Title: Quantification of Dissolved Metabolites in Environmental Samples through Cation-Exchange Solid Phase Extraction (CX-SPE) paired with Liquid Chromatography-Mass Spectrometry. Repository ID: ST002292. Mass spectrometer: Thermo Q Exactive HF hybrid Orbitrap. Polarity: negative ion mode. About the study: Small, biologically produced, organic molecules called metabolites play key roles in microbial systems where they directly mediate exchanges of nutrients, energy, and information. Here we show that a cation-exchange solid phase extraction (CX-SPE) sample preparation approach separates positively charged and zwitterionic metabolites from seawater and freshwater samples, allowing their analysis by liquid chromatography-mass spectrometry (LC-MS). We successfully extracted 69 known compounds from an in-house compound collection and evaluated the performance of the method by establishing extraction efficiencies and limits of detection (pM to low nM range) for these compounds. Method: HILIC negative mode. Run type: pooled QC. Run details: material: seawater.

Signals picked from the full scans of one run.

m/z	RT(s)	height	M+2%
140.986	404	1.5e5	-
311.115	405	3.8e4	-
226.010	406	4.3e4	-
183.983	407	6.3e4	-
178.054	407	5.3e4	-
436.166	407	3.7e4	-
126.934	408	4.4e4	-
125.899	409	6.3e4	-
162.893	409	4.6e4	-
288.910	409	4.0e4	-
247.061	409	4.0e4	-
241.072	409	3.8e4	-
250.037	410	2.5e5	-
188.994	410	9.3e4	-
88.987	410	9.1e4	-
156.066	410	7.6e4	-
169.098	410	3.3e5	-
61.004	411	4.9e4	-
76.987	411	4.6e4	-
137.940	412	1.9e5	-
117.928	412	3.9e4	-
66.009	413	1.5e5	-
61.002	413	1.4e5	-
110.043	413	6.1e4	-
104.024	413	5.3e4	-
157.012	413	3.7e4	-
111.055	414	1.9e5	-
143.107	414	1.5e5	-
190.073	414	9.5e4	-
85.040	414	6.9e4	-
79.029	414	6.9e4	-
94.040	414	5.9e4	-
137.046	414	4.7e4	-
151.051	414	4.0e4	-
165.022	415	8.0e4	-
151.062	415	6.3e4	-
99.008	415	3.8e4	-
102.055	417	9.3e4	-
110.071	417	8.9e4	-
284.981	417	7.8e4	-
